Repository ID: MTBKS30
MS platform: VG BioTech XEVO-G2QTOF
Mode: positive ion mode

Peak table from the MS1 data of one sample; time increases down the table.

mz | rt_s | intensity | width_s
186.954 | 545 | 1.3e2 | 2
139.990 | 545 | 2.7e2 | 3
188.955 | 545 | 2.0e2 | 4
158.963 | 545 | 2.0e2 | 4
131.533 | 545 | 1.7e2 | 6
163.040 | 545 | 2.4e2 | 2
297.236 | 545 | 1.6e2 | 1
284.333 | 545 | 1.4e2 | 4
227.202 | 545 | 1.4e2 | 6
279.234 | 546 | 1.9e2 | 3
456.681 | 546 | 1.4e2 | 3
527.180 | 546 | 1.3e2 | 2
148.059 | 546 | 1.1e2 | 3
648.215 | 546 | 2.1e2 | 2
527.203 | 546 | 1.7e2 | 1
130.050 | 546 | 2.7e2 | 6
176.091 | 546 | 2.2e2 | 6
112.518 | 547 | 2.6e2 | 2
91.504 | 547 | 1.9e2 | 1
113.016 | 547 | 1.8e2 | 2
149.929 | 547 | 1.6e2 | 5
251.141 | 547 | 4.0e2 | 1
142.120 | 547 | 3.7e2 | 3
140.995 | 547 | 1.6e2 | 2
190.957 | 547 | 1.4e2 | 3
521.345 | 548 | 2.7e2 | 2
110.018 | 548 | 2.0e2 | 4
255.236 | 548 | 1.3e2 | 2
147.931 | 548 | 1.2e2 | 1
223.987 | 548 | 1.8e2 | 2
156.989 | 548 | 1.5e2 | 4
128.107 | 548 | 2.1e2 | 3
147.076 | 548 | 2.6e2 | 1
355.105 | 548 | 2.4e2 | 2
281.244 | 548 | 1.8e2 | 3
648.205 | 548 | 1.4e2 | 2
184.134 | 548 | 1.2e2 | 1
113.015 | 549 | 3.3e2 | 2
91.502 | 549 | 2.2e2 | 3
648.219 | 549 | 1.7e2 | 1
114.013 | 549 | 1.5e2 | 2
110.019 | 550 | 2.4e2 | 1
297.247 | 550 | 1.7e2 | 2
141.983 | 550 | 1.6e2 | 5
449.093 | 550 | 1.5e2 | 4
354.264 | 550 | 1.6e2 | 1
355.092 | 550 | 1.5e2 | 2
200.198 | 550 | 2.7e2 | 2
353.271 | 551 | 3.2e2 | 2
186.956 | 551 | 1.3e2 | 5
113.100 | 551 | 1.3e2 | 2
186.981 | 551 | 2.2e2 | 5
225.193 | 551 | 1.4e2 | 1
160.092 | 551 | 1.2e2 | 1
261.222 | 551 | 1.2e2 | 2
449.102 | 551 | 2.2e2 | 2
148.058 | 552 | 1.8e2 | 1
142.993 | 552 | 1.1e2 | 5
195.993 | 552 | 1.4e2 | 4
147.075 | 552 | 2.0e2 | 2
355.099 | 552 | 1.9e2 | 3
90.502 | 552 | 2.6e2 | 2
114.017 | 552 | 1.4e2 | 3
94.045 | 554 | 2.4e2 | 2
110.020 | 554 | 2.1e2 | 3
156.991 | 554 | 2.0e2 | 7
149.932 | 554 | 1.4e2 | 3
279.227 | 554 | 1.4e2 | 6
251.138 | 554 | 2.5e2 | 4
186.975 | 554 | 1.4e2 | 3
297.242 | 555 | 2.4e2 | 2
279.233 | 555 | 1.4e2 | 4
186.984 | 555 | 3.2e2 | 2
158.961 | 555 | 1.7e2 | 7
115.964 | 555 | 1.1e2 | 4
251.141 | 555 | 3.3e2 | 2
353.206 | 555 | 1.2e2 | 1
160.096 | 556 | 2.9e2 | 1
113.020 | 556 | 1.8e2 | 3
527.197 | 556 | 1.5e2 | 2
182.960 | 556 | 1.6e2 | 1
91.501 | 556 | 2.5e2 | 1
188.958 | 556 | 1.8e2 | 1
140.991 | 556 | 1.2e2 | 1
149.928 | 557 | 1.5e2 | 1
91.006 | 557 | 1.4e2 | 2
213.181 | 557 | 1.2e2 | 2
111.519 | 557 | 3.2e2 | 2
188.953 | 557 | 1.8e2 | 1
223.990 | 557 | 1.7e2 | 6
130.048 | 557 | 3.1e2 | 4
224.167 | 557 | 2.7e2 | 3
648.222 | 557 | 1.9e2 | 4
143.127 | 557 | 1.2e2 | 2
130.052 | 557 | 2.5e2 | 4
281.247 | 557 | 2.1e2 | 4
110.018 | 557 | 1.8e2 | 2
355.096 | 557 | 1.5e2 | 2
156.986 | 557 | 1.5e2 | 1
141.986 | 558 | 1.5e2 | 1
